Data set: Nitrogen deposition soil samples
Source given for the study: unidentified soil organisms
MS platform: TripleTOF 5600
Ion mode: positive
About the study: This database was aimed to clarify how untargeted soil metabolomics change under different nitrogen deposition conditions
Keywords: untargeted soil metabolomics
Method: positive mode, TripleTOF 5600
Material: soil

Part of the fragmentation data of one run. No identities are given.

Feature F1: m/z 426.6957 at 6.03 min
69.0352 | 19; 83.0488 | 9; 107.0845 | 32; 115.0303 | 14; 119.0849 | 64; 120.0919 | 20; 135.0791 | 57; 135.0879 | 11; 136.0389 | 29; 136.0836 | 42; 158.0475 | 100; 159.0539 | 33; 169.0336 | 49; 213.0718 | 14; 225.0837 | 24; 229.0664 | 15; 241.0576 | 10; 250.0990 | 10; 261.0772 | 21; 271.0655 | 16; 292.1184 | 11; 292.1250 | 33

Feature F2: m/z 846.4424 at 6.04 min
119.0855 | 25; 135.0805 | 7; 281.1381 | 9; 295.1167 | 2; 397.2004 | 2; 415.2098 | 100; 432.2370 | 25

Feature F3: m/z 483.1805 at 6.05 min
69.0464 | 10; 94.9993 | 4; 107.0904 | 5; 119.0850 | 26; 129.0046 | 8; 139.0267 | 4; 151.0244 | 9; 156.9974 | 4; 179.0841 | 6; 201.0727 | 5; 215.0390 | 49; 215.0935 | 12; 227.0897 | 18; 269.2014 | 6; 273.0945 | 11; 279.2256 | 6; 279.2445 | 6; 294.0905 | 8; 349.1136 | 100; 349.1381 | 4; 437.1886 | 10; 465.2911 | 8

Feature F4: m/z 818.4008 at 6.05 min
91.0514 | 6; 119.0863 | 33; 135.0823 | 8; 281.1379 | 48; 404.1538 | 3; 404.2716 | 6; 415.2104 | 100; 432.2471 | 19; 438.1889 | 10; 747.4102 | 13

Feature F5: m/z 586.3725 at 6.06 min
91.0566 | 4; 103.0482 | 3; 107.0842 | 5; 119.0850 | 100; 129.0556 | 4; 133.0668 | 6; 135.0796 | 30; 147.0672 | 2; 281.1360 | 15; 295.1129 | 5; 334.1953 | 2; 336.2072 | 2; 415.2100 | 70

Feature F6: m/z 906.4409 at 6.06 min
119.0840 | 21; 135.0828 | 6; 145.0610 | 2; 163.0697 | 4; 281.1493 | 2; 295.1285 | 6; 397.2099 | 2; 415.2094 | 100; 432.2135 | 3; 432.2366 | 34; 432.2798 | 6; 437.1935 | 4; 438.2040 | 4; 492.2355 | 66; 559.3500 | 5; 906.4293 | 13

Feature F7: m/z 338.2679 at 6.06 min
41.0424 | 1; 67.0570 | 8; 81.0694 | 12; 93.0687 | 16; 95.0490 | 13; 105.0706 | 2; 109.0657 | 10; 113.0595 | 3; 123.0823 | 10; 127.0759 | 7; 135.1148 | 12; 199.1429 | 3; 233.1913 | 6; 247.2073 | 10; 283.0569 | 27; 303.2264 | 34; 320.2483 | 15; 321.2484 | 20; 338.2636 | 100

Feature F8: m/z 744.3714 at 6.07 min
107.0862 | 5; 119.0854 | 35; 135.0819 | 8; 281.1403 | 17; 281.1576 | 3; 330.1678 | 3; 415.2104 | 100; 416.2141 | 6; 432.2377 | 21; 437.1980 | 4; 744.3636 | 4

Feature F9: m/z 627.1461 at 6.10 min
95.0873 | 3; 279.2280 | 3; 313.0735 | 3; 447.0858 | 10; 505.0697 | 15; 581.1575 | 4; 591.1027 | 28; 598.1586 | 4; 609.1071 | 4; 609.1419 | 4; 627.1368 | 100

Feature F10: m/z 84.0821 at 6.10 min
41.0466 | 3; 42.0369 | 100; 43.0568 | 18; 57.9372 | 4; 68.0501 | 3

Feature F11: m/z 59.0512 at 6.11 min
41.0483 | 4; 42.0119 | 5; 43.0211 | 100; 44.0287 | 7; 53.0053 | 5; 59.0508 | 19

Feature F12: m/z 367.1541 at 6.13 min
170.0332 | 8; 184.0492 | 7; 189.0556 | 9; 197.0603 | 14; 201.0523 | 8; 227.0759 | 8; 241.0507 | 8; 251.0392 | 7; 253.0480 | 28; 268.0346 | 17; 281.0486 | 49; 283.0599 | 32; 296.0332 | 48; 297.0401 | 17; 297.0811 | 13; 309.0528 | 15; 309.0793 | 27; 311.0557 | 100; 337.0631 | 12; 337.1037 | 12; 339.1181 | 42; 367.1564 | 19

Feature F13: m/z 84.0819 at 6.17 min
41.0426 | 26; 41.9143 | 4; 42.0371 | 100; 43.0572 | 16; 57.9359 | 3; 68.0500 | 4

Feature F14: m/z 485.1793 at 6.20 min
73.0643 | 31; 81.0711 | 16; 95.0825 | 4; 135.1139 | 5; 163.0383 | 26; 177.0636 | 12; 187.1485 | 6; 191.0749 | 25; 220.0877 | 13; 233.0824 | 31; 233.0962 | 21; 299.2054 | 8; 319.1924 | 16; 339.0813 | 25; 411.0974 | 18; 411.1117 | 100; 429.1225 | 19; 439.3236 | 47

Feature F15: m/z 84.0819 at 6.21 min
41.0412 | 25; 42.0366 | 100; 43.0564 | 10; 57.9364 | 4; 68.0521 | 2

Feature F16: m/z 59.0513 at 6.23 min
41.0400 | 6; 42.0130 | 15; 43.0200 | 100; 44.0263 | 4; 53.0033 | 7; 59.0488 | 4

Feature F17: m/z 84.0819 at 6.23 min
41.0423 | 30; 42.0370 | 100; 43.0570 | 22; 53.0039 | 3

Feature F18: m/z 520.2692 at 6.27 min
46.0671 | 9; 77.0444 | 2; 107.0487 | 11; 133.0661 | 3; 143.0849 | 5; 485.2338 | 15; 503.2762 | 15; 520.2742 | 100

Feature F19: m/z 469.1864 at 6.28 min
119.0835 | 2; 135.0784 | 3; 145.0633 | 3; 161.0588 | 17; 203.1036 | 5; 215.0903 | 3; 217.0869 | 23; 219.1059 | 2; 227.0609 | 7; 245.0791 | 12; 365.1458 | 8; 393.1332 | 100; 393.1557 | 5; 393.1653 | 3; 451.1687 | 4; 469.1828 | 27

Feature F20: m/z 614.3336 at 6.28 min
147.0716 | 2; 294.2370 | 3; 304.2891 | 6; 319.2528 | 4; 336.2513 | 10; 391.2129 | 5; 509.2943 | 25; 511.3042 | 7; 524.3128 | 4; 527.3051 | 75; 573.3065 | 100; 591.3299 | 3; 597.3510 | 16

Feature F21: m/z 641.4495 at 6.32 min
294.2361 | 17; 296.2481 | 5; 304.3049 | 28; 311.2383 | 5; 332.2156 | 100; 641.4498 | 4

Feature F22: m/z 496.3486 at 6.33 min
84.0865 | 49; 121.0889 | 21; 129.1051 | 50; 142.1553 | 17; 186.1211 | 13; 197.1592 | 41; 214.1213 | 28; 309.1909 | 34; 321.2879 | 17; 327.2017 | 88; 332.2145 | 27; 337.2580 | 9; 347.2487 | 18; 355.2628 | 64; 365.2408 | 28; 383.2519 | 38; 468.3602 | 100; 496.3478 | 98

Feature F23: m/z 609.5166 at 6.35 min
95.0887 | 6; 159.1158 | 3; 163.1507 | 4; 173.1313 | 4; 187.1485 | 12; 221.0806 | 5; 236.1976 | 4; 243.2083 | 12; 259.2036 | 4; 261.2223 | 19; 276.2316 | 8; 277.2148 | 16; 278.2463 | 68; 279.2363 | 9; 294.2494 | 14; 296.2570 | 12; 314.2654 | 6; 316.2262 | 100; 338.2728 | 14; 355.0568 | 6; 355.0718 | 17; 573.3676 | 8

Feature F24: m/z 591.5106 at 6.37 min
81.0699 | 19; 83.0479 | 6; 86.0990 | 7; 93.0673 | 27; 107.0471 | 15; 121.0997 | 8; 139.1172 | 17; 145.0626 | 13; 147.1181 | 4; 163.1445 | 5; 203.1764 | 20; 233.2214 | 27; 243.2116 | 72; 261.2206 | 68; 278.2423 | 100; 278.2638 | 24; 296.2566 | 6

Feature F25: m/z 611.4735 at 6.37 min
81.0737 | 5; 97.0998 | 5; 133.1016 | 4; 154.1234 | 5; 161.1307 | 6; 163.1475 | 8; 177.1652 | 3; 187.1467 | 4; 243.2118 | 15; 261.2217 | 13; 278.2492 | 42; 281.2487 | 9; 294.2393 | 7; 298.2720 | 20; 316.2061 | 3; 316.2262 | 100; 316.2771 | 15; 318.2357 | 22; 593.3604 | 8

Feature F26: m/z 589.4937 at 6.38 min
93.0714 | 4; 137.1004 | 3; 161.1132 | 17; 187.1476 | 10; 261.2225 | 7; 277.2144 | 41; 294.2442 | 100; 294.2663 | 15; 318.2505 | 10

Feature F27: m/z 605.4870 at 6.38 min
69.0699 | 4; 95.0853 | 16; 109.1038 | 11; 119.0845 | 29; 257.1903 | 13; 261.2256 | 86; 275.1975 | 44; 277.2138 | 26; 292.2314 | 41; 293.2122 | 68; 294.2382 | 100; 336.2537 | 49; 338.2731 | 29

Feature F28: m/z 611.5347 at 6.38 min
95.0842 | 3; 109.1009 | 2; 123.1170 | 8; 163.1458 | 4; 175.1350 | 3; 243.2113 | 10; 245.2288 | 21; 261.2184 | 21; 278.2475 | 70; 279.2495 | 6; 280.2547 | 4; 280.2670 | 9; 296.2541 | 6; 298.2655 | 15; 315.1941 | 6; 316.2245 | 100; 316.2557 | 6; 316.2859 | 10; 318.2396 | 21; 357.0683 | 9

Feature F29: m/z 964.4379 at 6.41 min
69.0340 | 2; 155.0690 | 14; 241.1031 | 9; 259.1211 | 3; 327.1414 | 12; 345.1527 | 7; 413.1803 | 7; 431.1821 | 5; 499.1976 | 2; 499.2223 | 6; 517.2388 | 1; 603.2775 | 5; 671.2964 | 2; 757.3190 | 2; 947.4398 | 3; 964.4387 | 100

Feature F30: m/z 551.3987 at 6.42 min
121.1001 | 40; 133.0662 | 55; 145.0609 | 58; 147.0735 | 7; 163.0728 | 100; 189.0907 | 17; 245.1884 | 9; 335.1280 | 22; 455.3534 | 26; 505.3480 | 14

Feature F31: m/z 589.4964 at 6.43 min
121.1011 | 4; 163.1488 | 4; 165.1330 | 2; 203.1751 | 2; 221.1890 | 5; 259.2081 | 8; 277.2171 | 31; 278.2434 | 26; 294.2428 | 100; 318.2428 | 3; 554.3531 | 4

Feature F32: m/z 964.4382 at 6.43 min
69.0348 | 3; 155.0704 | 15; 173.0810 | 1; 241.1071 | 10; 259.1207 | 2; 327.1453 | 9; 345.1525 | 4; 345.1774 | 1; 413.1815 | 6; 431.1896 | 3; 499.2198 | 7; 517.2294 | 5; 585.2501 | 2; 603.2549 | 1; 603.2653 | 1; 603.2863 | 1; 671.3019 | 2; 689.2849 | 2; 757.3417 | 1; 947.4513 | 1; 964.4395 | 100

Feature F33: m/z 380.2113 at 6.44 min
96.9848 | 8; 109.9958 | 6; 220.1001 | 23; 316.1956 | 100; 332.1805 | 41; 334.1884 | 11; 362.1902 | 23; 380.2143 | 4

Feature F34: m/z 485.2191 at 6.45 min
69.0363 | 12; 91.0554 | 5; 93.0699 | 3; 95.0851 | 3; 102.0677 | 8; 119.0866 | 3; 165.0532 | 4; 195.0499 | 4; 205.0458 | 4; 219.1036 | 100; 281.0851 | 9; 327.1039 | 10; 336.2224 | 10; 367.1217 | 32; 383.1544 | 57; 385.1196 | 22; 439.3221 | 17; 467.1883 | 18; 467.2026 | 9; 467.3028 | 90; 467.3562 | 18

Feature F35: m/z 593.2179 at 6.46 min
55.0584 | 2; 83.0487 | 30; 97.0295 | 15; 101.0635 | 4; 139.0104 | 19; 145.0693 | 3; 177.0851 | 8; 180.9830 | 6; 209.0873 | 15; 227.0921 | 14; 249.0415 | 7; 309.0640 | 7; 336.0859 | 4; 336.0968 | 12; 399.1143 | 36; 413.1102 | 17; 413.1364 | 4; 425.0942 | 17; 425.1227 | 13; 430.1618 | 9; 593.2133 | 100

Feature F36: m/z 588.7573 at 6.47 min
55.0570 | 18; 69.0335 | 6; 81.0396 | 7; 83.0501 | 100; 84.0558 | 3; 97.0304 | 6; 101.0616 | 22; 127.0399 | 14; 209.0811 | 24; 227.0898 | 92; 228.0938 | 6; 235.0674 | 6; 245.1019 | 59; 277.2139 | 4; 294.2401 | 18; 309.1307 | 10; 327.1425 | 71; 328.1478 | 4; 335.1059 | 5; 353.1216 | 7; 471.1936 | 8; 489.1973 | 30

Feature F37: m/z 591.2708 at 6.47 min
55.0570 | 9; 81.0357 | 10; 83.0508 | 100; 97.0278 | 17; 101.0593 | 26; 127.0390 | 10; 209.0653 | 16; 227.0916 | 64; 245.1041 | 40; 261.2267 | 18; 265.0948 | 22; 267.0720 | 33; 278.2482 | 29; 291.1105 | 10; 295.0677 | 9; 313.0714 | 25; 315.1423 | 9; 327.1413 | 46; 328.1072 | 11; 363.0938 | 10; 409.1324 | 91; 489.2035 | 24

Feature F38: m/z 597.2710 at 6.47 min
55.0569 | 10; 81.0352 | 4; 83.0503 | 100; 97.0294 | 7; 101.0599 | 19; 109.0289 | 4; 127.0391 | 9; 209.0808 | 22; 227.0921 | 86; 228.0939 | 5; 245.1028 | 64; 246.1074 | 5; 309.1353 | 14; 327.1457 | 76; 328.1466 | 7; 353.1215 | 4; 453.1726 | 11; 471.1833 | 14; 489.1965 | 34; 490.2097 | 7; 507.2085 | 10; 571.2435 | 9

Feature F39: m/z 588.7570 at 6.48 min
55.0573 | 16; 81.0357 | 10; 83.0498 | 100; 97.0289 | 9; 101.0603 | 15; 109.0274 | 6; 127.0387 | 7; 209.0811 | 23; 227.0916 | 76; 228.0934 | 5; 245.0996 | 60; 246.1081 | 4; 271.0739 | 3; 309.1304 | 8; 327.1440 | 50; 328.1505 | 4; 353.1284 | 8; 453.1888 | 16; 471.1827 | 6; 489.1812 | 3; 489.2024 | 20; 571.2122 | 5

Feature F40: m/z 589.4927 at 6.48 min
55.0569 | 16; 83.0500 | 92; 84.0533 | 16; 101.0592 | 19; 109.0282 | 4; 127.0386 | 12; 133.0972 | 5; 135.1139 | 13; 209.0821 | 9; 227.0899 | 67; 228.0914 | 15; 245.1009 | 52; 259.2117 | 9; 277.2116 | 26; 279.2388 | 9; 294.2443 | 100; 327.1155 | 8; 327.1436 | 33; 328.1304 | 8; 328.1476 | 14; 353.1145 | 12; 489.1999 | 9

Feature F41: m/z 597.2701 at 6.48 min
55.0572 | 10; 81.0340 | 4; 83.0499 | 100; 97.0286 | 7; 101.0602 | 20; 109.0283 | 4; 127.0381 | 11; 209.0803 | 20; 227.0908 | 88; 228.0957 | 7; 245.1019 | 62; 246.1049 | 5; 309.1322 | 14; 327.1428 | 70; 328.1463 | 7; 353.1215 | 5; 453.1769 | 8; 471.1811 | 16; 489.1936 | 31; 490.1933 | 5; 507.2029 | 12; 571.2368 | 6

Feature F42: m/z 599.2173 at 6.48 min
81.0342 | 6; 83.0499 | 46; 97.0283 | 10; 101.0592 | 6; 139.0078 | 8; 185.0799 | 6; 194.9962 | 8; 227.0901 | 23; 249.0436 | 7; 253.0748 | 6; 281.0701 | 15; 309.0642 | 6; 327.1427 | 13; 336.0957 | 15; 399.1119 | 26; 411.1298 | 7; 425.1078 | 32; 436.1502 | 7; 457.1378 | 7; 499.1637 | 32; 499.6588 | 7; 599.2155 | 100

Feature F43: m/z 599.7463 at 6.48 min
55.0564 | 14; 83.0498 | 100; 97.0287 | 11; 101.0600 | 17; 139.0053 | 10; 209.0798 | 11; 227.0909 | 61; 281.0676 | 14; 309.1309 | 12; 327.1432 | 47; 336.0989 | 14; 349.1319 | 11; 365.0868 | 12; 399.1086 | 19; 409.1489 | 11; 411.1273 | 20; 425.1100 | 22; 499.1644 | 11; 499.6647 | 32; 500.1643 | 11; 529.1768 | 12; 593.2239 | 9

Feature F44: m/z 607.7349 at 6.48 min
55.0571 | 14; 83.0485 | 100; 84.0517 | 16; 97.0280 | 17; 101.0590 | 44; 127.0389 | 27; 209.0783 | 18; 227.0879 | 51; 227.0965 | 25; 245.0965 | 13; 249.0372 | 13; 277.2120 | 14; 283.0104 | 46; 294.2407 | 54; 301.0223 | 15; 327.1434 | 65; 383.0525 | 12; 411.1307 | 64; 443.0878 | 51; 599.7188 | 36; 599.7347 | 62; 600.2214 | 10

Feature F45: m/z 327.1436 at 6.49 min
55.0566 | 36; 69.0709 | 3; 77.0403 | 2; 79.0577 | 2; 81.0728 | 4; 83.0494 | 100; 91.0537 | 4; 97.0303 | 3; 98.9856 | 41; 101.0606 | 17; 127.0446 | 3; 152.0645 | 3; 174.9910 | 9; 227.0900 | 23

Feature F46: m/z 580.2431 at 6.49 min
55.0563 | 12; 69.0330 | 5; 83.0491 | 100; 97.0303 | 8; 99.0425 | 4; 101.0604 | 13; 109.0279 | 8; 127.0387 | 14; 209.0800 | 22; 227.0913 | 81; 228.0940 | 9; 245.1011 | 39; 287.1275 | 5; 309.1304 | 14; 327.1441 | 46; 328.1549 | 4; 335.1099 | 4; 353.1278 | 10; 435.1769 | 3; 453.1904 | 10; 471.1773 | 12; 489.1859 | 11

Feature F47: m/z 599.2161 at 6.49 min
83.0500 | 39; 97.0281 | 9; 101.0598 | 5; 139.0066 | 10; 194.9968 | 7; 227.0900 | 17; 235.0273 | 8; 249.0437 | 7; 281.0704 | 10; 309.0647 | 5; 325.0585 | 5; 327.1437 | 12; 336.0954 | 16; 350.0902 | 5; 379.0760 | 5; 399.1127 | 21; 425.1129 | 27; 436.1533 | 8; 499.1620 | 28; 499.6653 | 10; 549.1948 | 5; 599.2176 | 100

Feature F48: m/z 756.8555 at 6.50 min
83.0491 | 6; 97.0293 | 3; 227.0941 | 4; 281.0666 | 6; 298.2779 | 3; 309.0581 | 3; 316.2800 | 5; 327.1413 | 6; 336.0944 | 5; 379.0645 | 3; 399.1104 | 10; 425.1125 | 13; 436.1517 | 3; 457.1307 | 5; 499.1624 | 25; 499.6666 | 5; 599.2155 | 100; 599.7133 | 46; 600.2148 | 9; 600.2388 | 3; 600.7154 | 9; 739.2112 | 3

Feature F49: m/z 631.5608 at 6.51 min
137.1312 | 3; 245.2255 | 13; 253.2484 | 4; 263.1186 | 3; 263.2344 | 11; 280.2656 | 19; 281.2473 | 28; 294.2339 | 4; 298.2735 | 76; 316.2239 | 73; 316.2854 | 47; 317.2350 | 4; 318.2423 | 13; 319.2490 | 4; 320.2567 | 3; 336.2260 | 4; 336.2507 | 64; 337.2498 | 3; 338.2684 | 100; 410.1379 | 4; 591.7314 | 7; 599.7110 | 5

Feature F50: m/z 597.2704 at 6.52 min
55.0569 | 8; 83.0499 | 100; 97.0289 | 7; 101.0600 | 18; 109.0295 | 4; 127.0392 | 8; 209.0820 | 18; 227.0917 | 88; 228.0953 | 6; 245.1026 | 60; 246.1067 | 5; 309.1333 | 13; 327.1442 | 81; 328.1459 | 7; 353.1234 | 5; 435.1637 | 4; 453.1761 | 9; 471.1870 | 12; 489.1985 | 36; 490.1995 | 4; 507.2073 | 9; 571.2365 | 6

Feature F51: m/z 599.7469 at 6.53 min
55.0570 | 13; 83.0498 | 100; 97.0294 | 15; 101.0582 | 13; 127.0367 | 12; 209.0795 | 11; 227.0912 | 58; 281.0714 | 13; 309.1326 | 14; 327.1422 | 55; 349.1232 | 17; 399.1153 | 13; 409.1523 | 10; 411.1232 | 16; 425.1169 | 26; 426.1149 | 10; 427.1089 | 9; 499.1603 | 13; 499.6644 | 33; 500.1678 | 12; 511.1773 | 10; 529.1960 | 25

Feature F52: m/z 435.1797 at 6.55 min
69.0698 | 3; 91.0551 | 3; 93.0720 | 8; 107.0480 | 6; 119.0489 | 6; 121.0667 | 7; 133.0628 | 4; 135.0818 | 3; 147.0777 | 3; 149.0583 | 30; 161.0592 | 3; 163.0731 | 3; 203.1081 | 6; 205.1230 | 10; 217.0463 | 40; 231.0654 | 100

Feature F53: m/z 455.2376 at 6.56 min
121.0633 | 12; 135.0458 | 15; 149.0565 | 15; 161.0616 | 21; 163.0395 | 39; 165.0567 | 13; 173.0931 | 9; 177.0542 | 10; 191.0323 | 20; 191.1043 | 11; 203.1070 | 67; 205.1164 | 15; 219.1007 | 29; 221.1169 | 100; 247.0947 | 19; 339.0838 | 10; 353.1381 | 17; 381.1255 | 38; 395.1442 | 37; 399.1459 | 29; 437.1963 | 75; 437.4262 | 12

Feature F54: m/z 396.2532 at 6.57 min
100.1139 | 1; 109.0662 | 2; 130.0638 | 9; 158.0569 | 3; 159.0670 | 12; 187.0624 | 48; 190.0487 | 13; 191.0574 | 1; 204.0622 | 2; 205.0757 | 19; 208.1348 | 3; 350.1975 | 2; 396.2534 | 100

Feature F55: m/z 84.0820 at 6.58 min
41.0420 | 16; 42.0367 | 100; 43.0566 | 11; 57.9352 | 4; 68.0486 | 3

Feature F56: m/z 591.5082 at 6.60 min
97.0990 | 6; 125.1003 | 11; 135.1158 | 8; 137.1316 | 6; 155.1419 | 3; 161.1273 | 8; 170.1122 | 10; 185.1432 | 7; 196.1670 | 4; 241.1870 | 8; 243.2131 | 8; 259.2070 | 4; 261.2217 | 15; 277.2187 | 26; 278.2481 | 43; 279.2274 | 23; 279.2598 | 4; 280.2596 | 13; 294.2407 | 100; 295.2470 | 9; 296.2555 | 54; 296.2686 | 8

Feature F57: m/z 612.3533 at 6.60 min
140.1116 | 11; 145.0701 | 11; 163.0737 | 29; 181.0856 | 46; 193.0783 | 9; 280.2632 | 19; 281.2659 | 15; 316.2286 | 44; 317.2305 | 100; 318.2394 | 77; 319.2450 | 28; 327.1408 | 12; 355.0735 | 21; 356.0750 | 28; 357.0765 | 17; 383.1739 | 13; 438.3463 | 14; 439.3392 | 57; 553.2745 | 11; 571.2939 | 57; 571.3119 | 46; 612.3568 | 17

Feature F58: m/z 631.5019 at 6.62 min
277.2112 | 3; 294.2333 | 7; 294.2511 | 15; 317.2432 | 10; 318.2377 | 17; 319.2527 | 7; 320.2535 | 14; 334.2345 | 100; 335.1281 | 11; 336.2558 | 86; 338.2635 | 7; 525.2917 | 26; 526.3054 | 18; 571.2937 | 60; 571.3144 | 23

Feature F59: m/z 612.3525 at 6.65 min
107.0504 | 26; 117.0889 | 16; 133.0620 | 29; 163.0741 | 60; 181.0852 | 32; 263.2342 | 16; 279.2330 | 13; 280.2624 | 44; 281.2712 | 13; 316.2197 | 52; 316.2278 | 20; 317.2223 | 36; 318.2299 | 14; 319.2456 | 18; 334.2314 | 72; 343.1590 | 49; 355.0646 | 33; 525.2873 | 17; 571.3038 | 100; 577.3661 | 24; 595.3283 | 49; 612.3543 | 94

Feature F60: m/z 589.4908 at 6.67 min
101.0574 | 6; 109.1010 | 11; 135.1161 | 10; 149.1287 | 5; 153.0954 | 4; 161.1395 | 16; 169.1216 | 12; 179.1336 | 11; 214.1432 | 9; 237.2184 | 7; 277.2140 | 30; 279.2389 | 21; 292.2299 | 100; 294.2184 | 4; 294.2431 | 89; 296.2582 | 95; 320.2586 | 82; 398.2968 | 17

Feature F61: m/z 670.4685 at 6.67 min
109.1017 | 4; 135.1215 | 3; 149.1350 | 3; 245.2218 | 15; 263.2280 | 16; 263.2440 | 6; 280.2602 | 100; 292.2194 | 5; 297.2534 | 12; 298.2599 | 5; 635.4748 | 7

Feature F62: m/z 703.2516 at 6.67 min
280.2605 | 14; 293.0421 | 21; 308.0562 | 37; 332.1043 | 11; 363.1193 | 100; 364.1283 | 52; 499.1730 | 14

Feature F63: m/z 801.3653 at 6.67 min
69.0366 | 28; 155.0688 | 100; 241.1098 | 7; 259.1144 | 14; 277.1285 | 14; 345.1501 | 32; 784.4371 | 24
